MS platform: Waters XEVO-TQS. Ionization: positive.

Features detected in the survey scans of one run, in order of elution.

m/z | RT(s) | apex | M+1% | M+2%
117.787 | 284 | 3.6e6 | - | -
178.531 | 284 | 2.9e6 | - | -
292.402 | 284 | 2.3e6 | - | -
452.871 | 284 | 2.2e6 | - | -
160.993 | 287 | 7.4e6 | - | -
164.641 | 287 | 6.0e6 | - | -
164.705 | 287 | 5.6e6 | - | -
160.737 | 287 | 5.1e6 | - | -
371.260 | 287 | 4.4e6 | - | -
371.388 | 287 | 4.3e6 | - | -
161.313 | 287 | 3.9e6 | - | -
177.443 | 287 | 3.9e6 | - | -
392.767 | 287 | 3.7e6 | - | -
164.769 | 287 | 3.4e6 | - | -
238.763 | 287 | 3.2e6 | - | -
194.725 | 287 | 2.8e6 | - | -
370.812 | 289 | 5.1e6 | - | -
371.452 | 289 | 4.0e6 | - | -
380.861 | 289 | 3.7e6 | - | -
250.988 | 289 | 3.0e6 | - | -
380.733 | 289 | 3.0e6 | - | -
161.377 | 289 | 3.0e6 | - | -
239.211 | 289 | 2.8e6 | - | -
221.481 | 289 | 2.8e6 | - | -
221.161 | 289 | 2.8e6 | - | -
180.067 | 289 | 2.3e6 | - | -
310.964 | 291 | 5.0e6 | - | -
311.156 | 291 | 4.2e6 | - | -
310.900 | 291 | 3.8e6 | - | -
117.915 | 291 | 3.7e6 | - | -
310.644 | 291 | 3.6e6 | - | -
238.955 | 291 | 3.4e6 | - | -
238.059 | 291 | 3.4e6 | - | -
310.772 | 291 | 3.3e6 | - | -
370.620 | 291 | 3.2e6 | - | -
371.516 | 291 | 2.9e6 | - | -
148.703 | 291 | 2.8e6 | - | -
281.136 | 291 | 2.7e6 | - | -
224.169 | 293 | 3.3e6 | - | -
165.986 | 293 | 3.0e6 | - | -
178.851 | 293 | 2.6e6 | - | -
147.359 | 293 | 2.5e6 | - | -
236.715 | 293 | 2.3e6 | - | -
222.249 | 295 | 5.6e6 | - | -
149.023 | 295 | 3.8e6 | - | -
149.087 | 295 | 3.6e6 | - | -
68.629 | 295 | 3.0e6 | - | -
371.132 | 297 | 5.0e6 | - | -
216.744 | 297 | 4.9e6 | - | -
150.175 | 297 | 4.8e6 | - | -
216.936 | 297 | 4.4e6 | - | -
160.481 | 297 | 4.2e6 | - | -
234.986 | 297 | 3.7e6 | - | -
199.142 | 297 | 3.5e6 | - | -
310.836 | 297 | 3.5e6 | - | -
216.616 | 297 | 3.5e6 | - | -
237.803 | 297 | 3.3e6 | - | -
216.552 | 297 | 3.2e6 | - | -
217.320 | 297 | 2.4e6 | - | -
129.181 | 299 | 3.7e6 | - | -
237.867 | 299 | 3.6e6 | - | -
226.537 | 299 | 3.6e6 | - | -
179.875 | 299 | 3.5e6 | - | -
216.680 | 299 | 3.2e6 | - | -
393.471 | 299 | 3.1e6 | - | -
180.131 | 299 | 3.0e6 | - | -
266.735 | 299 | 2.4e6 | - | -
221.545 | 301 | 4.1e6 | - | -
292.466 | 301 | 3.8e6 | - | -
146.271 | 301 | 3.3e6 | - | -
145.439 | 301 | 3.2e6 | - | -
194.661 | 301 | 3.1e6 | - | -
146.015 | 301 | 2.8e6 | - | -
179.811 | 301 | 2.5e6 | - | -
280.112 | 303 | 9.5e6 | - | -
177.763 | 303 | 9.3e6 | - | -
216.808 | 303 | 4.6e6 | - | -
199.078 | 303 | 3.6e6 | - | -
69.141 | 303 | 3.4e6 | - | -
198.822 | 303 | 3.2e6 | - | -
217.192 | 303 | 3.2e6 | - | -
217.256 | 303 | 3.0e6 | - | -
68.693 | 303 | 3.0e6 | - | -
463.880 | 305 | 1.3e7 | - | -
463.752 | 305 | 1.2e7 | - | -
464.264 | 305 | 1.1e7 | - | -
464.072 | 305 | 1.1e7 | - | -
463.816 | 305 | 1.1e7 | - | -
236.267 | 305 | 9.9e6 | - | -
464.136 | 305 | 9.3e6 | - | -
221.993 | 305 | 5.0e6 | - | -
371.324 | 305 | 4.6e6 | - | -
392.575 | 305 | 3.9e6 | - | -
236.523 | 305 | 3.6e6 | - | -
128.669 | 305 | 3.5e6 | - | -
236.587 | 305 | 3.3e6 | - | -
282.673 | 305 | 3.3e6 | - | -
118.107 | 305 | 3.1e6 | - | -
238.123 | 305 | 2.7e6 | - | -
236.331 | 307 | 7.8e6 | - | -
150.111 | 307 | 4.6e6 | - | -
237.739 | 307 | 4.2e6 | - | -
179.171 | 307 | 4.2e6 | - | -
145.823 | 307 | 3.4e6 | - | -
193.509 | 307 | 3.3e6 | - | -
280.496 | 307 | 3.0e6 | - | -
281.905 | 307 | 2.9e6 | - | -
236.395 | 309 | 5.9e6 | - | -
280.368 | 309 | 4.1e6 | - | -
238.635 | 309 | 3.9e6 | - | -
145.759 | 309 | 3.6e6 | - | -
236.779 | 309 | 3.6e6 | - | -
507.854 | 311 | 1.6e7 | - | -
508.174 | 311 | 1.6e7 | - | -
508.046 | 311 | 1.4e7 | - | -
507.662 | 311 | 1.4e7 | - | -
507.982 | 311 | 1.3e7 | - | -
507.918 | 311 | 1.3e7 | - | -
507.790 | 311 | 1.3e7 | - | -
508.302 | 311 | 1.2e7 | - | -
508.238 | 311 | 1.2e7 | - | -
507.726 | 311 | 1.2e7 | - | -
507.534 | 311 | 1.1e7 | - | -
508.430 | 311 | 1.0e7 | - | -
508.494 | 311 | 1.0e7 | - | -
507.598 | 311 | 9.9e6 | - | -
508.366 | 311 | 8.2e6 | - | -
508.558 | 311 | 8.1e6 | - | -
509.070 | 311 | 7.0e6 | - | -
508.814 | 311 | 5.7e6 | - | -
100.377 | 311 | 4.9e6 | - | -
295.154 | 311 | 4.1e6 | - | -
236.971 | 311 | 3.8e6 | - | -
198.886 | 311 | 3.7e6 | - | -
238.827 | 311 | 3.5e6 | - | -
237.227 | 311 | 3.4e6 | - | -
145.631 | 311 | 3.0e6 | - | -
236.843 | 311 | 2.9e6 | - | -
238.059 | 311 | 2.6e6 | - | -
224.105 | 311 | 2.3e6 | - | -
552.404 | 313 | 2.0e7 | - | -
553.300 | 313 | 1.4e7 | - | -
552.852 | 313 | 1.4e7 | - | -
553.364 | 313 | 1.1e7 | - | -
193.765 | 313 | 5.3e6 | - | -
237.675 | 313 | 4.7e6 | - | -
178.915 | 313 | 4.3e6 | - | -
294.898 | 313 | 4.2e6 | - | -
237.931 | 313 | 3.8e6 | - | -
223.977 | 313 | 3.6e6 | - | -
239.083 | 313 | 3.5e6 | - | -
237.547 | 315 | 6.2e6 | - | -
237.355 | 315 | 5.5e6 | - | -
69.013 | 315 | 3.5e6 | - | -
237.419 | 315 | 3.0e6 | - | -
281.072 | 315 | 3.0e6 | - | -
596.505 | 317 | 2.5e7 | - | -
596.697 | 317 | 2.1e7 | - | -
596.825 | 317 | 1.8e7 | - | -
596.761 | 317 | 1.6e7 | - | -
596.953 | 317 | 1.5e7 | - | -
597.081 | 317 | 1.4e7 | - | -
597.273 | 317 | 1.3e7 | - | -
597.209 | 317 | 1.3e7 | - | -
597.017 | 317 | 1.0e7 | - | -
597.401 | 317 | 9.4e6 | - | -
171.234 | 317 | 6.9e6 | - | -
294.962 | 317 | 4.0e6 | - | -
251.117 | 317 | 3.6e6 | - | -
280.816 | 317 | 3.1e6 | - | -
128.605 | 317 | 3.1e6 | - | -
128.541 | 317 | 3.0e6 | - | -
145.887 | 317 | 2.9e6 | - | -
640.479 | 319 | 3.5e7 | - | -
640.543 | 319 | 3.3e7 | - | -
194.213 | 319 | 7.2e6 | - | -
171.298 | 319 | 5.7e6 | - | -
170.658 | 319 | 5.7e6 | - | -
194.405 | 319 | 3.8e6 | - | -
195.173 | 319 | 3.6e6 | - | -
161.313 | 319 | 3.6e6 | - | -
237.483 | 321 | 4.1e6 | - | -
194.085 | 323 | 5.8e6 | - | -
193.701 | 323 | 5.8e6 | - | -
73.558 | 323 | 5.0e6 | - | -
194.149 | 325 | 7.5e6 | - | -
371.196 | 325 | 5.9e6 | - | -
194.277 | 325 | 5.2e6 | - | -
178.403 | 325 | 4.5e6 | - | -
150.111 | 325 | 4.4e6 | - | -
392.639 | 325 | 4.2e6 | - | -
157.984 | 327 | 7.4e6 | - | -
252.909 | 327 | 5.2e6 | - | -
128.861 | 327 | 3.9e6 | - | -
194.981 | 327 | 3.9e6 | - | -
237.995 | 327 | 3.7e6 | - | -
292.850 | 329 | 1.3e7 | - | -
149.087 | 329 | 1.2e7 | - | -
148.767 | 329 | 1.1e7 | - | -
158.048 | 329 | 1.1e7 | - | -
292.786 | 329 | 1.1e7 | - | -
149.023 | 329 | 1.1e7 | - | -
148.639 | 329 | 1.0e7 | - | -
157.728 | 329 | 9.6e6 | - | -
148.959 | 329 | 9.1e6 | - | -
157.792 | 329 | 9.1e6 | - | -
148.511 | 329 | 8.9e6 | - | -
292.594 | 329 | 8.9e6 | - | -
148.575 | 329 | 8.6e6 | - | -
157.856 | 329 | 7.9e6 | - | -
149.215 | 329 | 7.9e6 | - | -
149.151 | 329 | 7.8e6 | - | -
177.635 | 329 | 7.5e6 | - | -
157.920 | 329 | 7.2e6 | - | -
193.829 | 329 | 6.6e6 | - | -
194.021 | 329 | 6.2e6 | - | -
149.727 | 329 | 4.7e6 | - | -
149.663 | 329 | 4.6e6 | - | -
293.234 | 331 | 1.3e7 | - | -
293.042 | 331 | 1.2e7 | - | -
293.170 | 331 | 1.2e7 | - | -
292.978 | 331 | 1.2e7 | - | -
292.658 | 331 | 1.2e7 | - | -
292.914 | 331 | 1.1e7 | - | -
148.831 | 331 | 1.1e7 | - | -
293.106 | 331 | 1.1e7 | - | -
178.211 | 331 | 1.0e7 | - | -
292.722 | 331 | 9.3e6 | - | -
178.083 | 331 | 8.9e6 | - | -
293.298 | 331 | 8.9e6 | - | -
292.530 | 331 | 8.1e6 | - | -
293.362 | 331 | 6.6e6 | - | -
171.170 | 331 | 6.0e6 | - | -
87.959 | 331 | 5.2e6 | - | -
149.919 | 331 | 4.0e6 | - | -
128.925 | 331 | 3.9e6 | - | -
99.801 | 333 | 1.1e7 | - | -
177.891 | 333 | 1.0e7 | - | -
293.426 | 333 | 5.6e6 | - | -
221.865 | 335 | 5.7e6 | - | -
221.929 | 335 | 5.5e6 | - | -
193.637 | 335 | 5.2e6 | - | -
235.178 | 335 | 5.0e6 | - | -
149.791 | 335 | 4.7e6 | - | -
128.797 | 335 | 3.1e6 | - | -
219.048 | 337 | 7.1e7 | - | -
228.138 | 337 | 6.7e7 | - | -
228.074 | 337 | 6.3e7 | - | -
227.946 | 337 | 6.1e7 | - | -
228.010 | 337 | 5.9e7 | - | -
227.882 | 337 | 5.9e7 | - | -
227.753 | 337 | 5.8e7 | - | -
249.964 | 337 | 5.3e7 | - | -
228.202 | 337 | 5.3e7 | - | -
249.900 | 337 | 5.3e7 | - | -
227.818 | 337 | 5.2e7 | - | -
228.330 | 337 | 5.2e7 | - | -
228.266 | 337 | 5.2e7 | - | -
250.028 | 337 | 5.1e7 | - | -
250.092 | 337 | 5.1e7 | - | -
249.836 | 337 | 5.0e7 | - | -
249.772 | 337 | 5.0e7 | - | -
250.220 | 337 | 4.9e7 | - | -
227.689 | 337 | 4.8e7 | - | -
250.156 | 337 | 4.7e7 | - | -
227.625 | 337 | 4.7e7 | - | -
250.284 | 337 | 4.5e7 | - | -
249.708 | 337 | 4.4e7 | - | -
249.644 | 337 | 4.4e7 | - | -
228.394 | 337 | 4.1e7 | - | -
249.580 | 337 | 3.9e7 | - | -
250.348 | 337 | 3.8e7 | - | -
227.561 | 337 | 3.0e7 | - | -
228.458 | 337 | 2.9e7 | - | -
249.516 | 337 | 2.7e7 | - | -
228.522 | 337 | 1.6e7 | - | -
227.497 | 337 | 1.4e7 | - | -
228.970 | 337 | 1.1e7 | - | -
192.933 | 337 | 1.1e7 | - | -
178.019 | 337 | 1.0e7 | - | -
228.778 | 337 | 8.6e6 | - | -
280.240 | 337 | 8.3e6 | - | -
272.111 | 337 | 8.1e6 | - | -
271.855 | 337 | 7.5e6 | - | -
73.878 | 337 | 6.7e6 | - | -
265.774 | 337 | 6.6e6 | - | -
265.710 | 337 | 6.1e6 | - | -
193.893 | 337 | 5.9e6 | - | -
271.663 | 337 | 5.7e6 | - | -
117.979 | 337 | 4.5e6 | - | -
193.573 | 337 | 4.5e6 | - | -
117.915 | 337 | 3.6e6 | - | -
219.112 | 340 | 6.5e7 | - | -
177.827 | 340 | 9.3e6 | - | -
73.686 | 340 | 6.5e6 | - | -
193.957 | 340 | 5.4e6 | - | -
221.993 | 340 | 4.9e6 | - | -
74.326 | 340 | 4.4e6 | - | -
239.083 | 340 | 4.1e6 | - | -
216.744 | 340 | 4.1e6 | - | -
128.989 | 340 | 3.7e6 | - | -
99.929 | 342 | 1.2e7 | - | -
217.064 | 342 | 4.6e6 | - | -
199.014 | 342 | 4.0e6 | - | -
149.855 | 342 | 3.8e6 | - | -
114.203 | 342 | 3.7e6 | - | -
178.147 | 344 | 9.8e6 | - | -
177.571 | 344 | 8.3e6 | - | -
74.070 | 344 | 6.9e6 | - | -
178.339 | 344 | 6.5e6 | - | -
148.767 | 344 | 6.4e6 | - | -
148.895 | 344 | 5.8e6 | - | -
370.876 | 344 | 5.4e6 | - | -
371.260 | 344 | 4.4e6 | - | -
149.599 | 344 | 3.8e6 | - | -
87.767 | 346 | 5.8e6 | - | -
149.023 | 346 | 5.5e6 | - | -
148.703 | 346 | 5.2e6 | - | -
370.812 | 346 | 4.2e6 | - | -
129.053 | 346 | 3.7e6 | - | -
280.048 | 348 | 9.8e6 | - | -
233.194 | 348 | 8.4e6 | - | -
177.699 | 348 | 7.9e6 | - | -
280.304 | 348 | 7.1e6 | - | -
73.814 | 348 | 6.4e6 | - | -
222.057 | 348 | 5.8e6 | - | -
217.128 | 348 | 5.4e6 | - | -
171.298 | 348 | 4.9e6 | - | -
87.639 | 348 | 4.6e6 | - | -
160.673 | 348 | 4.5e6 | - | -
150.047 | 348 | 4.2e6 | - | -
149.983 | 348 | 4.2e6 | - | -
216.872 | 350 | 6.1e6 | - | -
146.015 | 350 | 6.0e6 | - | -
170.594 | 350 | 5.4e6 | - | -
222.185 | 350 | 4.7e6 | - | -
216.680 | 350 | 4.4e6 | - | -
217.256 | 350 | 4.3e6 | - | -
222.121 | 350 | 4.2e6 | - | -
87.575 | 350 | 3.9e6 | - | -
221.609 | 350 | 3.7e6 | - | -
177.955 | 352 | 1.2e7 | - | -
280.176 | 352 | 9.2e6 | - | -
100.313 | 352 | 8.7e6 | - | -
170.978 | 352 | 6.9e6 | - | -
177.507 | 352 | 6.6e6 | - | -
170.786 | 352 | 6.1e6 | - | -
99.481 | 352 | 6.0e6 | - | -
234.730 | 352 | 4.7e6 | - | -
237.355 | 352 | 4.2e6 | - | -
234.922 | 352 | 4.1e6 | - | -
172.194 | 354 | 1.2e7 | - | -
99.673 | 354 | 9.9e6 | - | -
217.000 | 354 | 5.1e6 | - | -
216.616 | 354 | 4.6e6 | - | -
280.368 | 354 | 4.3e6 | - | -
128.733 | 354 | 3.8e6 | - | -
252.717 | 354 | 3.3e6 | - | -
99.545 | 356 | 7.9e6 | - | -
74.262 | 356 | 5.0e6 | - | -
297.010 | 356 | 4.3e6 | - | -
88.215 | 356 | 3.5e6 | - | -
150.239 | 356 | 3.4e6 | - | -
100.185 | 358 | 1.2e7 | - | -
73.942 | 358 | 7.4e6 | - | -
74.006 | 358 | 6.7e6 | - | -
393.279 | 358 | 6.5e6 | - | -
100.377 | 358 | 6.2e6 | - | -
170.722 | 358 | 5.7e6 | - | -
363.003 | 358 | 4.6e6 | - | -
371.196 | 358 | 4.4e6 | - | -
56.083 | 358 | 3.9e6 | - | -
193.509 | 358 | 3.1e6 | - | -
100.249 | 360 | 1.1e7 | - | -
359.995 | 360 | 7.5e6 | - | -
238.763 | 360 | 6.9e6 | - | -
73.750 | 360 | 6.7e6 | - | -
221.737 | 360 | 6.3e6 | - | -
361.467 | 360 | 6.0e6 | - | -
170.850 | 360 | 5.7e6 | - | -
362.875 | 360 | 5.6e6 | - | -
216.808 | 360 | 5.1e6 | - | -
113.883 | 360 | 3.3e6 | - | -
279.664 | 362 | 1.1e7 | - | -
393.151 | 362 | 6.7e6 | - | -
170.914 | 362 | 6.2e6 | - | -
362.939 | 362 | 4.8e6 | - | -
227.305 | 362 | 4.6e6 | - | -
238.699 | 362 | 3.9e6 | - | -
371.260 | 362 | 3.9e6 | - | -
239.211 | 362 | 3.7e6 | - | -
253.549 | 362 | 3.4e6 | - | -
359.803 | 364 | 8.3e6 | - | -
236.331 | 364 | 4.2e6 | - | -
362.107 | 364 | 3.6e6 | - | -
279.792 | 366 | 1.1e7 | - | -
279.920 | 366 | 1.0e7 | - | -
359.483 | 366 | 9.7e6 | - | -
359.867 | 366 | 9.4e6 | - | -
361.659 | 366 | 5.5e6 | - | -
